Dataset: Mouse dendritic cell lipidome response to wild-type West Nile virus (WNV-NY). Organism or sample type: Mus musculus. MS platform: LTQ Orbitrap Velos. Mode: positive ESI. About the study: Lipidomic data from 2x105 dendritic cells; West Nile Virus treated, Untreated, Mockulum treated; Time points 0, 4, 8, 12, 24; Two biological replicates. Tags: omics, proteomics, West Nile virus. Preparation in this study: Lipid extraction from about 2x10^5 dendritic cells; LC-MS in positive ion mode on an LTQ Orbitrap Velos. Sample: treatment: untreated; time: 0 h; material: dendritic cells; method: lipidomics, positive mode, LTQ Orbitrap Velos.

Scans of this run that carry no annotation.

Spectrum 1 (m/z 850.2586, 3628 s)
{359.0307, 594 | 355.0730, 1495 | 285.0103, 453 | 283.2658, 427 | 184.0746, 10000}

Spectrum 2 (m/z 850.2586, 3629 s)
{833.6954, 1316 | 832.6741, 2158 | 831.8452, 1354 | 815.3698, 10000 | 814.6523, 2369 | 813.8722, 1018 | 793.7273, 843 | 665.7797, 558 | 593.0598, 576 | 579.4993, 547 | 578.6707, 670 | 577.5560, 1567 | 576.9437, 2803 | 551.6218, 1726 | 550.5009, 478 | 549.5558, 616 | 519.2704, 949 | 503.1705, 3508 | 465.4748, 659 | 451.4580, 449 | 445.1969, 2544 | 437.4853, 668 | 429.1497, 2253 | 371.1353, 3000 | 355.6656, 429 | 355.0600, 9282 | 341.0303, 1270 | 297.0651, 839 | 281.0488, 2426 | 266.9861, 573 | 184.1432, 518}

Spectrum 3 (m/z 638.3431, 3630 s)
{582.2502, 10000 | 581.2458, 1304 | 526.1874, 2673 | 525.1848, 768 | 450.1375, 849 | 449.1342, 850 | 394.0928, 811 | 393.0908, 925}

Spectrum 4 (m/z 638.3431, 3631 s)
{621.4590, 2076 | 620.8084, 847 | 582.3113, 10000 | 581.2565, 2135 | 526.1891, 439 | 449.2501, 405}

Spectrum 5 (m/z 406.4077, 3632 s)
{389.3937, 1221 | 371.4317, 522 | 142.1452, 10000}

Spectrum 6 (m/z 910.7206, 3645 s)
{893.8162, 983 | 892.7826, 1367 | 875.1522, 609 | 735.6586, 440 | 668.4990, 438 | 664.5789, 452 | 650.6066, 10000 | 649.7272, 2524 | 644.6211, 410 | 628.5623, 1040 | 627.6301, 1077 | 623.6648, 405 | 553.2950, 562 | 458.2756, 534 | 351.3575, 488 | 334.1526, 933 | 288.0146, 484 | 284.0536, 676 | 283.1020, 3901}

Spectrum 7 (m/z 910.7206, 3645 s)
{892.6714, 868 | 854.4058, 417 | 741.9390, 420 | 650.5359, 10000 | 649.5533, 2087 | 628.7308, 674 | 626.4633, 450 | 606.7246, 828 | 469.8219, 466 | 334.2787, 691 | 311.3103, 1187 | 284.0923, 701 | 283.0797, 2184}

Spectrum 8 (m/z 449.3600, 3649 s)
{433.0079, 1981 | 431.5267, 10000 | 430.7091, 1179 | 413.4687, 1901 | 393.0604, 1197 | 309.2177, 2727 | 308.2254, 1572 | 307.2269, 682 | 291.1801, 7876 | 290.1917, 7798 | 289.2479, 2908 | 151.1152, 648 | 150.0959, 432 | 149.0115, 821 | 143.1409, 1066 | 142.1179, 4192 | 141.1373, 5840 | 100.1234, 1031 | 99.1259, 2661}

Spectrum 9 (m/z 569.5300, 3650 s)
{513.3510, 938 | 513.2368, 2169 | 457.1729, 10000 | 401.1098, 1246 | 323.0654, 405 | 312.2984, 789 | 311.2973, 610 | 270.9607, 631}

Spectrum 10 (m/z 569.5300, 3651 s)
{553.3418, 1383 | 552.5264, 1379 | 551.5524, 1659 | 513.3181, 10000 | 457.2311, 928}

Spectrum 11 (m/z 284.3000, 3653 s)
{267.2544, 10000 | 266.2045, 4875 | 249.2399, 5327 | 248.2491, 2505 | 247.2227, 740 | 228.2723, 403 | 185.9641, 448 | 185.2029, 523 | 158.1903, 1012}

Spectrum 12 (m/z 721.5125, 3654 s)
{703.5900, 4360 | 702.9323, 547 | 649.7236, 456 | 580.6808, 1754 | 479.5264, 439 | 465.4825, 874 | 386.2829, 4209 | 385.2647, 3010 | 363.2133, 910 | 362.1815, 911 | 337.2136, 5034 | 336.1935, 6045 | 186.1304, 452 | 185.0278, 3027 | 184.0301, 10000}
